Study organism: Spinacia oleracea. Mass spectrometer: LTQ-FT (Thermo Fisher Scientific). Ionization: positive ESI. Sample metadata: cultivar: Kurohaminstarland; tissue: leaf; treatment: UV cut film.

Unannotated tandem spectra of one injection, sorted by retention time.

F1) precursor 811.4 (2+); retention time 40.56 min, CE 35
BEGIN PEAKS
> <666.0, 29>
> <680.0, 100>
> <681.0, 13>
> <722.6, 26>
> <736.3, 76>
> <737.0, 88>
> <788.0, 25>
> <1164.5, 29>
> <1165.5, 19>
> <1222.4, 14>
END PEAKS

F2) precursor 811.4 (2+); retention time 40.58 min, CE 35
BEGIN PEAKS
> <666.1, 31>
> <680.0, 100>
> <722.6, 26>
> <736.3, 75>
> <737.0, 86>
> <788.5, 16>
> <1164.4, 28>
> <1165.4, 20>
> <1221.4, 15>
> <1222.5, 15>
END PEAKS

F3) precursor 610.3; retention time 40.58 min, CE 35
BEGIN PEAKS
> <195.1, 16>
> <236.1, 10>
> <365.2, 13>
> <368.2, 12>
> <397.2, 94>
> <398.2, 23>
> <436.2, 10>
> <448.1, 100>
> <449.2, 21>
> <577.2, 24>
END PEAKS

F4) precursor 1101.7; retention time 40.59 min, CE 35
BEGIN PEAKS
> <339.0, 5>
> <485.2, 13>
> <486.2, 8>
> <607.2, 10>
> <647.3, 29>
> <665.2, 100>
> <892.3, 5>
> <988.4, 4>
> <1043.3, 16>
> <1083.6, 19>
END PEAKS

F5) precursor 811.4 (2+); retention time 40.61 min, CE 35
BEGIN PEAKS
> <666.1, 23>
> <679.7, 35>
> <680.5, 43>
> <722.6, 19>
> <736.6, 100>
> <737.4, 16>
> <788.1, 14>
> <1164.5, 21>
> <1165.4, 14>
> <1221.5, 12>
END PEAKS

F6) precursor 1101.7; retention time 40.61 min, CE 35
BEGIN PEAKS
> <339.2, 6>
> <485.2, 13>
> <486.3, 10>
> <607.2, 12>
> <647.2, 28>
> <665.2, 100>
> <891.2, 5>
> <892.3, 5>
> <1043.3, 18>
> <1083.5, 21>
END PEAKS

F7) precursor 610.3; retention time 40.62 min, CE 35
BEGIN PEAKS
> <195.1, 18>
> <236.2, 9>
> <365.2, 13>
> <368.2, 12>
> <397.2, 99>
> <398.2, 24>
> <436.1, 13>
> <448.1, 100>
> <449.2, 26>
> <577.2, 23>
END PEAKS

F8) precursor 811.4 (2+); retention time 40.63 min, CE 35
BEGIN PEAKS
> <666.0, 24>
> <680.0, 68>
> <681.0, 14>
> <722.6, 18>
> <736.5, 100>
> <737.4, 16>
> <788.5, 12>
> <1164.5, 21>
> <1165.5, 15>
> <1221.5, 11>
END PEAKS

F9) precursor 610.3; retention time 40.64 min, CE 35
BEGIN PEAKS
> <195.1, 18>
> <365.2, 14>
> <368.2, 10>
> <397.2, 100>
> <398.3, 27>
> <436.1, 12>
> <448.2, 95>
> <449.2, 22>
> <577.2, 20>
> <578.3, 9>
END PEAKS

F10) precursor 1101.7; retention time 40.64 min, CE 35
BEGIN PEAKS
> <339.2, 9>
> <485.4, 21>
> <486.3, 8>
> <504.2, 7>
> <607.3, 12>
> <647.2, 27>
> <665.2, 100>
> <892.3, 6>
> <1043.4, 15>
> <1083.4, 15>
END PEAKS

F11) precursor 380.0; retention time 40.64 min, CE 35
BEGIN PEAKS
> <310.1, 11>
> <311.1, 38>
> <312.0, 100>
END PEAKS

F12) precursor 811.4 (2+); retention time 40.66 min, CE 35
BEGIN PEAKS
> <665.8, 11>
> <666.5, 14>
> <680.0, 67>
> <722.4, 10>
> <723.1, 11>
> <736.5, 100>
> <737.5, 14>
> <1164.5, 18>
> <1165.4, 15>
> <1221.5, 12>
END PEAKS

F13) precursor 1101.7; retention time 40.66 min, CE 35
BEGIN PEAKS
> <339.2, 5>
> <485.3, 19>
> <486.3, 9>
> <504.2, 5>
> <607.2, 9>
> <647.2, 28>
> <665.2, 100>
> <892.3, 8>
> <1043.3, 19>
> <1083.4, 22>
END PEAKS

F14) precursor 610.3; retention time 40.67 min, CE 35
BEGIN PEAKS
> <195.2, 19>
> <365.2, 14>
> <368.2, 10>
> <397.2, 100>
> <398.2, 27>
> <436.1, 14>
> <448.2, 100>
> <449.2, 25>
> <577.3, 23>
> <578.2, 9>
END PEAKS

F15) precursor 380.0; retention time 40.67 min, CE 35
BEGIN PEAKS
> <310.0, 10>
> <311.2, 49>
> <312.0, 100>
END PEAKS

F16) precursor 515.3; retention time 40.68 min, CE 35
BEGIN PEAKS
> <206.3, 71>
> <259.1, 74>
> <261.2, 22>
> <288.9, 100>
> <329.2, 23>
> <369.2, 37>
> <375.4, 45>
> <377.4, 50>
> <471.2, 34>
> <497.4, 33>
END PEAKS

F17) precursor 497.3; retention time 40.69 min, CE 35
BEGIN PEAKS
> <173.2, 9>
> <243.2, 11>
> <261.2, 20>
> <317.2, 7>
> <335.3, 100>
> <351.3, 14>
> <369.3, 14>
> <443.4, 20>
> <461.2, 17>
> <479.2, 22>
END PEAKS

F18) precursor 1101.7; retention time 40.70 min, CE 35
BEGIN PEAKS
> <339.2, 7>
> <485.3, 15>
> <486.2, 8>
> <514.2, 4>
> <607.2, 11>
> <647.3, 27>
> <665.2, 100>
> <970.4, 4>
> <1043.3, 15>
> <1083.5, 24>
END PEAKS

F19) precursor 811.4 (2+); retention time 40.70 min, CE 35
BEGIN PEAKS
> <665.8, 15>
> <666.6, 16>
> <680.0, 81>
> <680.9, 11>
> <722.7, 18>
> <736.5, 100>
> <737.4, 24>
> <788.1, 21>
> <1164.5, 22>
> <1165.4, 19>
END PEAKS

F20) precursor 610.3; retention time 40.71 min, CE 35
BEGIN PEAKS
> <195.1, 17>
> <365.2, 14>
> <368.3, 11>
> <397.2, 94>
> <398.2, 27>
> <436.1, 15>
> <448.2, 100>
> <449.3, 27>
> <577.2, 21>
> <578.3, 10>
END PEAKS

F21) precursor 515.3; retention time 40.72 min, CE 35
BEGIN PEAKS
> <163.0, 19>
> <179.1, 18>
> <243.2, 21>
> <269.4, 22>
> <335.4, 48>
> <351.3, 29>
> <353.3, 38>
> <376.9, 19>
> <484.3, 14>
> <497.3, 100>
END PEAKS

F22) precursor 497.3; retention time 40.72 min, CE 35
BEGIN PEAKS
> <159.2, 8>
> <173.2, 9>
> <243.3, 10>
> <261.2, 20>
> <335.3, 100>
> <351.2, 15>
> <369.3, 15>
> <443.3, 23>
> <461.4, 14>
> <479.2, 21>
END PEAKS

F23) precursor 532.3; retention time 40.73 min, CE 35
BEGIN PEAKS
> <403.5, 19>
> <419.3, 34>
> <447.1, 100>
> <460.3, 46>
> <473.4, 15>
> <490.1, 18>
> <503.2, 50>
> <505.3, 93>
> <514.2, 28>
> <517.1, 19>
END PEAKS

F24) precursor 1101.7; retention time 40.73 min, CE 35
BEGIN PEAKS
> <339.1, 7>
> <485.2, 18>
> <486.2, 8>
> <607.3, 12>
> <647.2, 33>
> <665.2, 100>
> <891.4, 6>
> <892.4, 7>
> <1043.3, 21>
> <1083.4, 29>
END PEAKS

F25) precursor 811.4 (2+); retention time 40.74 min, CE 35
BEGIN PEAKS
> <666.1, 24>
> <680.0, 68>
> <681.0, 12>
> <722.6, 19>
> <736.6, 100>
> <737.4, 14>
> <788.1, 15>
> <1065.4, 8>
> <1164.5, 20>
> <1165.5, 14>
END PEAKS

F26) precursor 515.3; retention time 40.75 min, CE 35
BEGIN PEAKS
> <187.2, 35>
> <248.4, 38>
> <271.3, 31>
> <273.2, 33>
> <285.4, 29>
> <402.5, 30>
> <403.3, 26>
> <483.4, 23>
> <487.0, 57>
> <497.3, 100>
END PEAKS

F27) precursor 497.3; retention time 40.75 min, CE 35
BEGIN PEAKS
> <173.2, 9>
> <243.3, 9>
> <261.2, 19>
> <317.2, 8>
> <335.2, 100>
> <351.3, 13>
> <369.3, 19>
> <443.3, 25>
> <461.3, 16>
> <479.2, 26>
END PEAKS

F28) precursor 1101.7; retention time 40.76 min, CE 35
BEGIN PEAKS
> <485.2, 19>
> <486.1, 13>
> <504.2, 7>
> <607.2, 10>
> <647.3, 26>
> <665.2, 100>
> <891.4, 7>
> <988.4, 5>
> <1043.4, 21>
> <1083.6, 28>
END PEAKS

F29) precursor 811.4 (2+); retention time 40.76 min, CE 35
BEGIN PEAKS
> <666.0, 21>
> <679.7, 32>
> <680.5, 41>
> <722.5, 15>
> <736.5, 100>
> <737.3, 18>
> <788.5, 12>
> <1164.4, 18>
> <1165.5, 17>
> <1221.4, 11>
END PEAKS

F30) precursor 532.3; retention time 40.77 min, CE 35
BEGIN PEAKS
> <261.5, 14>
> <419.1, 5>
> <430.7, 22>
> <446.5, 34>
> <447.3, 73>
> <488.2, 5>
> <490.3, 11>
> <497.4, 43>
> <500.5, 7>
> <505.4, 100>
END PEAKS

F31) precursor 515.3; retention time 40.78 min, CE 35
BEGIN PEAKS
> <173.4, 56>
> <233.4, 19>
> <301.4, 43>
> <329.2, 33>
> <345.7, 35>
> <351.3, 20>
> <419.3, 34>
> <479.4, 19>
> <497.2, 100>
> <500.0, 19>
END PEAKS

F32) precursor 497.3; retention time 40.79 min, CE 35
BEGIN PEAKS
> <173.2, 11>
> <243.2, 10>
> <261.3, 21>
> <327.2, 8>
> <335.2, 100>
> <351.3, 14>
> <369.3, 15>
> <443.2, 24>
> <461.3, 18>
> <479.1, 25>
END PEAKS

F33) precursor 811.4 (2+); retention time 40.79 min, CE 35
BEGIN PEAKS
> <666.0, 24>
> <680.1, 66>
> <680.9, 10>
> <723.1, 14>
> <736.6, 100>
> <737.5, 17>
> <788.4, 12>
> <1164.4, 14>
> <1165.5, 16>
> <1222.5, 10>
END PEAKS

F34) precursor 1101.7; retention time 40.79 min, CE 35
BEGIN PEAKS
> <339.2, 6>
> <485.2, 19>
> <486.3, 7>
> <607.2, 9>
> <647.2, 31>
> <665.3, 100>
> <891.4, 6>
> <892.4, 5>
> <1043.4, 14>
> <1083.6, 25>
END PEAKS

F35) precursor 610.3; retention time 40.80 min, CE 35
BEGIN PEAKS
> <195.1, 18>
> <365.2, 14>
> <368.1, 11>
> <397.2, 94>
> <398.2, 26>
> <436.1, 15>
> <448.2, 100>
> <449.2, 23>
> <577.2, 22>
> <578.2, 10>
END PEAKS

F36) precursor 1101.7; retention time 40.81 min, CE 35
BEGIN PEAKS
> <339.2, 8>
> <485.3, 17>
> <486.2, 9>
> <607.3, 15>
> <647.3, 33>
> <664.7, 10>
> <665.3, 100>
> <891.4, 6>
> <1043.3, 19>
> <1083.5, 26>
END PEAKS

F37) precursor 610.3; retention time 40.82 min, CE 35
BEGIN PEAKS
> <195.2, 18>
> <236.1, 10>
> <365.2, 13>
> <368.2, 10>
> <397.2, 100>
> <398.2, 23>
> <436.1, 12>
> <448.2, 100>
> <449.3, 23>
> <577.2, 22>
END PEAKS

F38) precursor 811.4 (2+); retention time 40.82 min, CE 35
BEGIN PEAKS
> <665.7, 12>
> <666.5, 11>
> <680.1, 62>
> <681.0, 10>
> <722.6, 17>
> <736.5, 100>
> <737.5, 17>
> <788.1, 15>
> <1164.5, 17>
> <1165.5, 15>
END PEAKS

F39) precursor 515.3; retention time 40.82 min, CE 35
BEGIN PEAKS
> <283.3, 19>
> <368.4, 61>
> <389.1, 30>
> <405.1, 40>
> <419.2, 61>
> <442.2, 21>
> <471.3, 64>
> <497.5, 78>
> <499.1, 100>
> <500.1, 63>
END PEAKS

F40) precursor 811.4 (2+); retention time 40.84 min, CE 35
BEGIN PEAKS
> <666.1, 23>
> <680.1, 66>
> <681.0, 10>
> <723.1, 11>
> <736.6, 100>
> <737.4, 14>
> <788.0, 15>
> <1065.4, 10>
> <1164.5, 19>
> <1165.5, 12>
END PEAKS

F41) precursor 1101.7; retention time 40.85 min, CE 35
BEGIN PEAKS
> <339.2, 6>
> <485.3, 19>
> <486.2, 8>
> <504.1, 4>
> <607.3, 12>
> <647.2, 27>
> <665.3, 100>
> <892.4, 6>
> <1043.4, 12>
> <1083.5, 22>
END PEAKS

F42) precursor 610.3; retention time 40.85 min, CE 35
BEGIN PEAKS
> <195.1, 18>
> <236.3, 9>
> <365.2, 15>
> <368.2, 10>
> <397.2, 94>
> <398.2, 26>
> <436.2, 13>
> <448.2, 100>
> <449.2, 25>
> <577.2, 23>
END PEAKS

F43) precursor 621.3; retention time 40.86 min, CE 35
BEGIN PEAKS
> <487.2, 3>
> <533.3, 6>
> <561.2, 100>
> <562.2, 6>
> <589.2, 9>
> <593.3, 28>
END PEAKS

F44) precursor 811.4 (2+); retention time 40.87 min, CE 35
BEGIN PEAKS
> <665.8, 18>
> <666.5, 25>
> <680.0, 93>
> <680.9, 19>
> <723.0, 21>
> <736.3, 75>
> <737.0, 100>
> <788.1, 24>
> <1164.5, 31>
> <1165.5, 22>
END PEAKS

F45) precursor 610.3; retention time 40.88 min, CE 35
BEGIN PEAKS
> <195.2, 17>
> <236.1, 9>
> <365.2, 14>
> <368.2, 10>
> <397.2, 99>
> <398.3, 27>
> <436.2, 10>
> <448.2, 100>
> <449.2, 26>
> <577.2, 26>
END PEAKS

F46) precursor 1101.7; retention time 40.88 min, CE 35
BEGIN PEAKS
> <339.1, 6>
> <485.3, 17>
> <486.2, 10>
> <504.2, 7>
> <607.3, 10>
> <647.2, 25>
> <665.3, 100>
> <891.5, 6>
> <1043.4, 17>
> <1083.5, 23>
END PEAKS

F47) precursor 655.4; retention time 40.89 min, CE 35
BEGIN PEAKS
> <195.0, 15>
> <234.4, 8>
> <296.6, 12>
> <358.2, 13>
> <379.5, 6>
> <443.1, 37>
> <595.6, 16>
> <605.2, 6>
> <623.7, 7>
> <637.4, 100>
END PEAKS

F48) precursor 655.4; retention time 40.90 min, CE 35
BEGIN PEAKS
> <351.4, 24>
> <397.4, 23>
> <475.4, 18>
> <491.4, 18>
> <542.0, 24>
> <595.6, 15>
> <627.2, 21>
> <632.9, 34>
> <637.0, 100>
> <643.0, 29>
END PEAKS

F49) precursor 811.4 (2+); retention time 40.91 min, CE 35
BEGIN PEAKS
> <666.5, 16>
> <680.1, 76>
> <680.9, 14>
> <722.6, 18>
> <736.6, 100>
> <737.4, 19>
> <788.6, 18>
> <1065.4, 10>
> <1164.4, 20>
> <1165.5, 20>
END PEAKS

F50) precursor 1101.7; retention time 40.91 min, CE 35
BEGIN PEAKS
> <485.3, 14>
> <486.3, 8>
> <504.2, 5>
> <607.3, 10>
> <647.2, 27>
> <665.3, 100>
> <891.3, 5>
> <892.3, 9>
> <1043.3, 15>
> <1083.5, 23>
END PEAKS

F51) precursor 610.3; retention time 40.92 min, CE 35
BEGIN PEAKS
> <195.2, 17>
> <236.2, 8>
> <365.2, 14>
> <368.2, 11>
> <397.2, 96>
> <398.3, 22>
> <436.1, 13>
> <448.2, 100>
> <449.2, 22>
> <577.2, 22>
END PEAKS

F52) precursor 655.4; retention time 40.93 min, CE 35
BEGIN PEAKS
> <290.3, 35>
> <443.2, 87>
> <462.3, 43>
> <480.4, 100>
> <493.0, 49>
> <525.0, 32>
> <605.1, 71>
> <622.0, 80>
> <636.3, 85>
> <637.5, 77>
END PEAKS

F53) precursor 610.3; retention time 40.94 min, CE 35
BEGIN PEAKS
> <195.1, 17>
> <365.2, 13>
> <368.1, 11>
> <397.2, 92>
> <398.2, 21>
> <436.2, 12>
> <448.1, 100>
> <449.2, 21>
> <577.2, 22>
> <578.3, 9>
END PEAKS

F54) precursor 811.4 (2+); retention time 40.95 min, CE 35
BEGIN PEAKS
> <666.1, 22>
> <680.1, 79>
> <681.0, 14>
> <722.6, 20>
> <736.6, 100>
> <737.4, 27>
> <788.1, 14>
> <1065.3, 10>
> <1164.4, 20>
> <1165.5, 17>
END PEAKS

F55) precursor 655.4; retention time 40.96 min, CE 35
BEGIN PEAKS
> <312.1, 20>
> <319.3, 16>
> <362.4, 32>
> <496.0, 18>
> <537.1, 19>
> <558.0, 27>
> <619.9, 18>
> <623.2, 44>
> <636.3, 26>
> <637.6, 100>
END PEAKS

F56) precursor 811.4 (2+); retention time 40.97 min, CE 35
BEGIN PEAKS
> <666.1, 20>
> <680.1, 65>
> <681.0, 11>
> <722.7, 12>
> <736.6, 100>
> <737.5, 25>
> <788.2, 16>
> <1164.5, 17>
> <1165.4, 20>
> <1222.5, 10>
END PEAKS

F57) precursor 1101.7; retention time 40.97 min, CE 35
BEGIN PEAKS
> <485.3, 18>
> <486.3, 8>
> <504.1, 5>
> <607.3, 15>
> <647.3, 28>
> <665.2, 100>
> <891.3, 6>
> <892.3, 6>
> <1043.3, 19>
> <1083.5, 26>
END PEAKS

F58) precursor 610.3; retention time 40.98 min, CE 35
BEGIN PEAKS
> <195.1, 16>
> <365.3, 12>
> <368.2, 10>
> <397.2, 99>
> <398.3, 26>
> <436.2, 11>
> <448.2, 100>
> <449.2, 26>
> <577.2, 22>
> <578.3, 8>
END PEAKS

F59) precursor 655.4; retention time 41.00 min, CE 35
BEGIN PEAKS
> <184.0, 56>
> <324.4, 50>
> <389.2, 44>
> <435.1, 43>
> <436.3, 67>
> <443.6, 52>
> <485.6, 77>
> <609.1, 85>
> <636.3, 100>
> <637.6, 59>
END PEAKS

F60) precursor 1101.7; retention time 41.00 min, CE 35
BEGIN PEAKS
> <339.1, 5>
> <485.3, 17>
> <486.3, 8>
> <504.3, 6>
> <607.3, 11>
> <647.3, 27>
> <665.2, 100>
> <892.1, 6>
> <1043.3, 18>
> <1083.6, 26>
END PEAKS

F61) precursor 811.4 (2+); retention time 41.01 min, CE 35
BEGIN PEAKS
> <666.1, 25>
> <680.1, 76>
> <681.0, 11>
> <723.0, 14>
> <736.6, 100>
> <737.4, 22>
> <788.5, 11>
> <1164.5, 20>
> <1165.5, 18>
> <1221.5, 11>
END PEAKS

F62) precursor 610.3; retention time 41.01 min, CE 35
BEGIN PEAKS
> <195.1, 18>
> <236.1, 9>
> <365.2, 15>
> <368.1, 11>
> <397.2, 100>
> <398.2, 24>
> <436.2, 13>
> <448.2, 98>
> <449.3, 22>
> <577.2, 24>
END PEAKS

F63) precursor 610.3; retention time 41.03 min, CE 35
BEGIN PEAKS
> <195.1, 17>
> <365.2, 14>
> <368.2, 12>
> <397.2, 100>
> <398.2, 23>
> <436.1, 14>
> <448.1, 100>
> <449.2, 23>
> <577.2, 24>
> <578.2, 9>
END PEAKS

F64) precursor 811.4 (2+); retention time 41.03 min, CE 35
BEGIN PEAKS
> <666.0, 26>
> <680.0, 68>
> <680.9, 12>
> <722.6, 17>
> <736.5, 100>
> <737.4, 19>
> <788.1, 16>
> <1065.4, 12>
> <1164.4, 20>
> <1165.4, 13>
END PEAKS

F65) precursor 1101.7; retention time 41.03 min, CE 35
BEGIN PEAKS
> <339.2, 6>
> <485.2, 11>
> <486.2, 9>
> <504.3, 6>
> <607.3, 11>
> <647.2, 27>
> <665.3, 100>
> <988.3, 6>
> <1043.2, 18>
> <1083.5, 21>
END PEAKS

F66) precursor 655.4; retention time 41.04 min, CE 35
BEGIN PEAKS
> <425.0, 31>
> <442.2, 34>
> <462.2, 36>
> <531.2, 39>
> <584.1, 40>
> <608.8, 57>
> <609.6, 70>
> <623.2, 100>
> <636.5, 51>
> <637.3, 91>
END PEAKS

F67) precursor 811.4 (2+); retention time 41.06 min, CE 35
BEGIN PEAKS
> <666.1, 34>
> <679.7, 51>
> <680.3, 56>
> <681.0, 20>
> <722.7, 27>
> <736.3, 82>
> <737.0, 100>
> <788.5, 21>
> <1164.4, 30>
> <1165.5, 25>
END PEAKS

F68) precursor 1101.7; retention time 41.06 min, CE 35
BEGIN PEAKS
> <485.2, 16>
> <486.1, 9>
> <504.3, 7>
> <607.3, 16>
> <647.2, 31>
> <665.2, 100>
> <891.3, 6>
> <892.3, 8>
> <1043.4, 19>
> <1083.5, 28>
END PEAKS

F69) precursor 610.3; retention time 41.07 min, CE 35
BEGIN PEAKS
> <195.1, 20>
> <236.2, 9>
> <365.2, 15>
> <368.1, 12>
> <397.2, 100>
> <398.2, 24>
> <436.0, 12>
> <448.2, 91>
> <449.2, 23>
> <577.2, 23>
END PEAKS

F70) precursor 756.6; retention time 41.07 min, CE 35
BEGIN PEAKS
> <339.3, 49>
> <418.0, 43>
> <496.3, 39>
> <500.4, 36>
> <512.6, 37>
> <530.6, 39>
> <571.4, 29>
> <613.6, 30>
> <615.5, 35>
> <738.3, 100>
END PEAKS

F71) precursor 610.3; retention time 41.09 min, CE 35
BEGIN PEAKS
> <195.1, 16>
> <236.1, 9>
> <365.2, 14>
> <368.2, 12>
> <397.2, 94>
> <398.2, 23>
> <436.2, 12>
> <448.1, 100>
> <449.3, 20>
> <577.2, 23>
END PEAKS

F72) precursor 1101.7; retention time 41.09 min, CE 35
BEGIN PEAKS
> <339.2, 6>
> <485.2, 15>
> <486.3, 6>
> <504.2, 5>
> <607.3, 13>
> <647.4, 21>
> <665.2, 100>
> <891.5, 6>
> <1043.3, 18>
> <1083.5, 18>
END PEAKS

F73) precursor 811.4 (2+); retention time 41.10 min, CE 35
BEGIN PEAKS
> <666.1, 31>
> <679.8, 39>
> <680.4, 73>
> <722.7, 21>
> <736.3, 55>
> <736.9, 100>
> <788.1, 23>
> <1065.4, 12>
> <1164.4, 23>
> <1165.5, 24>
END PEAKS

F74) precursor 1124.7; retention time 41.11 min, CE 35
BEGIN PEAKS
> <864.5, 4>
> <994.7, 3>
> <995.5, 7>
> <1038.5, 6>
> <1065.5, 23>
> <1066.5, 100>
> <1067.6, 9>
> <1096.6, 4>
> <1105.6, 5>
> <1106.6, 28>
END PEAKS

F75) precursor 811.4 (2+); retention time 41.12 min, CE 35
BEGIN PEAKS
> <666.0, 20>
> <679.8, 34>
> <680.5, 46>
> <722.5, 14>
> <736.5, 100>
> <737.5, 18>
> <788.0, 11>
> <1065.4, 9>
> <1164.4, 22>
> <1165.4, 14>
END PEAKS

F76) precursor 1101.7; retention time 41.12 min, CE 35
BEGIN PEAKS
> <485.3, 15>
> <486.3, 8>
> <607.3, 11>
> <632.2, 4>
> <647.2, 27>
> <665.2, 100>
> <891.4, 5>
> <892.4, 4>
> <1043.3, 16>
> <1083.6, 23>
END PEAKS

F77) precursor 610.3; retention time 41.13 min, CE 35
BEGIN PEAKS
> <195.1, 18>
> <236.2, 10>
> <365.3, 14>
> <368.2, 11>
> <397.3, 100>
> <398.3, 21>
> <436.1, 13>
> <448.2, 95>
> <449.3, 22>
> <577.2, 23>
END PEAKS

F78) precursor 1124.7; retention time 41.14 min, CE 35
BEGIN PEAKS
> <864.4, 3>
> <995.5, 8>
> <1038.6, 6>
> <1065.6, 22>
> <1066.6, 100>
> <1067.6, 7>
> <1096.6, 3>
> <1105.8, 4>
> <1106.6, 24>
> <1107.6, 2>
END PEAKS

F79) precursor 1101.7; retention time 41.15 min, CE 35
BEGIN PEAKS
> <339.2, 6>
> <485.3, 17>
> <486.3, 8>
> <504.2, 6>
> <607.3, 13>
> <647.3, 25>
> <665.2, 100>
> <891.3, 7>
> <1043.4, 18>
> <1083.5, 22>
END PEAKS

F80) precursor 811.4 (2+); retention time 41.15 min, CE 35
BEGIN PEAKS
> <666.0, 32>
> <680.1, 100>
> <681.0, 18>
> <722.6, 26>
> <736.3, 65>
> <737.0, 92>
> <788.1, 24>
> <1164.5, 27>
> <1165.5, 18>
> <1222.5, 13>
END PEAKS

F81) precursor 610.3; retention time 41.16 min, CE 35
BEGIN PEAKS
> <195.1, 17>
> <236.1, 10>
> <365.2, 16>
> <368.2, 10>
> <397.2, 90>
> <398.3, 22>
> <436.0, 13>
> <448.2, 100>
> <449.3, 20>
> <577.2, 25>
END PEAKS

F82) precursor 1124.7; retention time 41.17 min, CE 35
BEGIN PEAKS
> <864.4, 3>
> <994.8, 3>
> <995.5, 7>
> <1038.5, 8>
> <1065.8, 28>
> <1066.6, 100>
> <1067.6, 10>
> <1096.6, 3>
> <1105.7, 3>
> <1106.6, 28>
END PEAKS

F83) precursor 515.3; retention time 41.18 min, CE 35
BEGIN PEAKS
> <197.2, 34>
> <326.2, 23>
> <345.4, 58>
> <353.4, 29>
> <367.1, 45>
> <400.6, 32>
> <443.2, 13>
> <449.8, 100>
> <479.3, 19>
> <497.2, 72>
END PEAKS

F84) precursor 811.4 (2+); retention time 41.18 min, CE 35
BEGIN PEAKS
> <666.0, 23>
> <679.7, 31>
> <680.4, 46>
> <722.5, 16>
> <736.6, 100>
> <737.5, 16>
> <788.5, 11>
> <1164.4, 20>
> <1165.5, 13>
> <1221.5, 10>
END PEAKS

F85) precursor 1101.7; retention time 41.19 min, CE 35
BEGIN PEAKS
> <339.2, 9>
> <485.4, 18>
> <486.3, 6>
> <607.2, 9>
> <647.3, 32>
> <665.2, 100>
> <891.4, 7>
> <892.4, 8>
> <1043.4, 19>
> <1083.5, 23>
END PEAKS

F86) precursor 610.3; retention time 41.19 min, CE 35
BEGIN PEAKS
> <195.1, 16>
> <365.2, 15>
> <368.2, 11>
> <397.2, 100>
> <398.2, 22>
> <436.1, 14>
> <448.2, 96>
> <449.2, 24>
> <577.2, 21>
> <578.4, 9>
END PEAKS

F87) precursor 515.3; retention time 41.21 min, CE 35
BEGIN PEAKS
> <203.2, 100>
> <335.1, 45>
> <382.3, 70>
> <386.2, 44>
> <403.5, 41>
> <419.3, 93>
> <459.3, 67>
> <461.5, 57>
> <487.5, 53>
> <506.4, 51>
END PEAKS

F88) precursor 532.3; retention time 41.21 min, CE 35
BEGIN PEAKS
> <159.3, 17>
> <215.4, 16>
> <353.3, 100>
> <390.3, 35>
> <446.0, 46>
> <447.5, 72>
> <459.2, 36>
> <460.2, 23>
> <505.4, 79>
> <514.2, 55>
END PEAKS

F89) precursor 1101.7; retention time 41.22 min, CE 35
BEGIN PEAKS
> <339.3, 9>
> <485.3, 19>
> <486.3, 10>
> <607.4, 11>
> <632.2, 6>
> <647.3, 27>
> <665.1, 100>
> <892.1, 9>
> <1043.4, 22>
> <1083.5, 22>
END PEAKS

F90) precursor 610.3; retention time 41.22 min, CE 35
BEGIN PEAKS
> <195.1, 17>
> <236.2, 10>
> <365.2, 13>
> <368.1, 11>
> <397.2, 100>
> <398.2, 20>
> <436.1, 14>
> <448.2, 99>
> <449.2, 22>
> <577.2, 25>
END PEAKS

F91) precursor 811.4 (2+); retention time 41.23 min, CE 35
BEGIN PEAKS
> <666.1, 29>
> <680.1, 77>
> <680.9, 19>
> <722.6, 22>
> <736.3, 51>
> <737.0, 100>
> <788.2, 21>
> <1164.4, 21>
> <1165.4, 21>
> <1222.5, 14>
END PEAKS

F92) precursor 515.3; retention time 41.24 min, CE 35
BEGIN PEAKS
> <177.3, 26>
> <243.2, 24>
> <273.3, 40>
> <329.3, 23>
> <361.3, 41>
> <367.4, 34>
> <423.5, 24>
> <455.1, 28>
> <457.3, 26>
> <497.1, 100>
END PEAKS

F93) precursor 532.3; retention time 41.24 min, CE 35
BEGIN PEAKS
> <243.2, 10>
> <291.2, 8>
> <353.2, 15>
> <401.2, 9>
> <419.3, 10>
> <447.2, 100>
> <459.1, 16>
> <489.3, 12>
> <505.3, 74>
> <514.7, 9>
END PEAKS

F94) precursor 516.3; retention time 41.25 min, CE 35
BEGIN PEAKS
> <348.3, 24>
> <372.4, 28>
> <388.5, 100>
> <444.3, 24>
> <460.3, 59>
> <497.8, 81>
> <498.4, 40>
> <499.2, 45>
> <501.4, 96>
END PEAKS

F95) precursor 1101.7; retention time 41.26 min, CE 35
BEGIN PEAKS
> <485.2, 18>
> <486.3, 8>
> <504.3, 6>
> <607.3, 14>
> <647.2, 28>
> <665.2, 100>
> <745.2, 6>
> <892.3, 7>
> <1043.4, 16>
> <1083.5, 27>
END PEAKS

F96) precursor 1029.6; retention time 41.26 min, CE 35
BEGIN PEAKS
> <861.6, 100>
> <1011.7, 96>
END PEAKS

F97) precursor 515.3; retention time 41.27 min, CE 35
BEGIN PEAKS
> <221.2, 84>
> <363.2, 69>
> <369.6, 100>
> <419.6, 62>
> <438.2, 35>
> <455.2, 31>
> <469.9, 72>
> <471.2, 65>
> <497.4, 60>
> <500.2, 41>
END PEAKS

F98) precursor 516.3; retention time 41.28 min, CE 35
BEGIN PEAKS
> <354.7, 8>
> <433.2, 23>
> <443.1, 39>
> <459.3, 24>
> <474.3, 12>
> <489.1, 31>
> <498.3, 100>
END PEAKS

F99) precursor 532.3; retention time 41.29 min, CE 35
BEGIN PEAKS
> <353.2, 7>
> <419.3, 20>
> <446.3, 23>
> <447.3, 100>
> <473.3, 23>
> <490.6, 16>
> <501.2, 9>
> <505.3, 79>
> <514.2, 12>
> <518.2, 14>
END PEAKS

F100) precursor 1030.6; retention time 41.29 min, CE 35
BEGIN PEAKS
> <985.5, 100>
END PEAKS

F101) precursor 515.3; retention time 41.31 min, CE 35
BEGIN PEAKS
> <271.3, 28>
> <278.9, 40>
> <298.9, 47>
> <341.4, 28>
> <353.3, 22>
> <461.6, 15>
> <469.1, 28>
> <478.9, 15>
> <483.5, 23>
> <497.3, 100>
END PEAKS

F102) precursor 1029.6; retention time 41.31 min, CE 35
BEGIN PEAKS
> <916.4, 100>
END PEAKS

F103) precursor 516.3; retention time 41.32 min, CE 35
BEGIN PEAKS
> <228.3, 31>
> <347.1, 47>
> <378.2, 20>
> <402.1, 41>
> <404.3, 29>
> <457.0, 65>
> <474.2, 18>
> <489.0, 40>
> <498.4, 100>
> <499.3, 24>
END PEAKS

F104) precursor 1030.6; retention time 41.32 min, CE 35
BEGIN PEAKS
> <622.5, 100>
END PEAKS

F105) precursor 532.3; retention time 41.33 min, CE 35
BEGIN PEAKS
> <335.0, 29>
> <353.6, 20>
> <419.1, 18>
> <433.4, 28>
> <445.1, 16>
> <447.3, 95>
> <459.3, 18>
> <460.3, 14>
> <505.3, 100>
> <518.0, 38>
END PEAKS

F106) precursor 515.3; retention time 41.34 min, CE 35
BEGIN PEAKS
> <261.3, 12>
> <293.2, 19>
> <317.4, 25>
> <353.2, 8>
> <371.5, 7>
> <479.3, 31>
> <488.3, 8>
> <494.7, 21>
> <497.3, 100>
END PEAKS

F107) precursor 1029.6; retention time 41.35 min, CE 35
BEGIN PEAKS
> <985.9, 100>
END PEAKS

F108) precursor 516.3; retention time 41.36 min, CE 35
BEGIN PEAKS
> <256.2, 22>
> <310.0, 28>
> <438.0, 13>
> <473.2, 20>
> <475.3, 16>
> <489.5, 15>
> <498.0, 100>
> <501.9, 33>
END PEAKS

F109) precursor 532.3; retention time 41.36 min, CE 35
BEGIN PEAKS
> <167.3, 8>
> <279.1, 13>
> <352.9, 20>
> <431.3, 16>
> <446.2, 27>
> <447.2, 100>
> <497.0, 14>
> <501.5, 12>
> <505.3, 87>
> <514.4, 20>
END PEAKS

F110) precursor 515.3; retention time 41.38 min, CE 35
BEGIN PEAKS
> <183.2, 52>
> <263.0, 26>
> <351.3, 38>
> <373.6, 9>
> <393.3, 8>
> <419.6, 35>
> <461.4, 18>
> <486.1, 10>
> <497.2, 100>
> <500.1, 64>
END PEAKS

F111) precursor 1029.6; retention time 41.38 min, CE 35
BEGIN PEAKS
> <1001.2, 100>
END PEAKS

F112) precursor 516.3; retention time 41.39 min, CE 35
BEGIN PEAKS
> <258.4, 100>
> <367.4, 42>
> <417.3, 44>
> <480.5, 46>
> <498.0, 63>
> <502.2, 72>
END PEAKS

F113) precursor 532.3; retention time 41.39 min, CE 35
BEGIN PEAKS
> <241.3, 12>
> <419.1, 28>
> <423.1, 13>
> <445.2, 11>
> <446.4, 53>
> <447.3, 98>
> <459.1, 11>
> <460.3, 33>
> <473.2, 21>
> <505.3, 100>
END PEAKS

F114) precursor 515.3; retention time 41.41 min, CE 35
BEGIN PEAKS
> <261.9, 42>
> <303.1, 55>
> <329.2, 54>
> <351.2, 81>
> <371.5, 38>
> <458.1, 20>
> <473.0, 65>
> <497.3, 100>
> <505.6, 38>
END PEAKS

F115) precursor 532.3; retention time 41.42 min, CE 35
BEGIN PEAKS
> <353.2, 54>
> <369.2, 19>
> <405.4, 27>
> <423.1, 38>
> <446.1, 45>
> <459.2, 19>
> <460.2, 22>
> <497.1, 31>
> <504.2, 19>
> <505.3, 100>
END PEAKS

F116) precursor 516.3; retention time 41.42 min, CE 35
BEGIN PEAKS
> <268.5, 72>
> <279.3, 58>
> <330.3, 57>
> <365.1, 43>
> <368.1, 57>
> <372.1, 65>
> <405.8, 43>
> <462.5, 69>
> <480.4, 100>
> <502.4, 70>
END PEAKS

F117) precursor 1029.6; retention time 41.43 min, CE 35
BEGIN PEAKS
> <857.3, 100>
END PEAKS

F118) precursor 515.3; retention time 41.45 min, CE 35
BEGIN PEAKS
> <189.1, 67>
> <233.3, 51>
> <303.4, 22>
> <355.2, 76>
> <373.0, 51>
> <437.6, 27>
> <455.4, 40>
> <497.0, 100>
END PEAKS
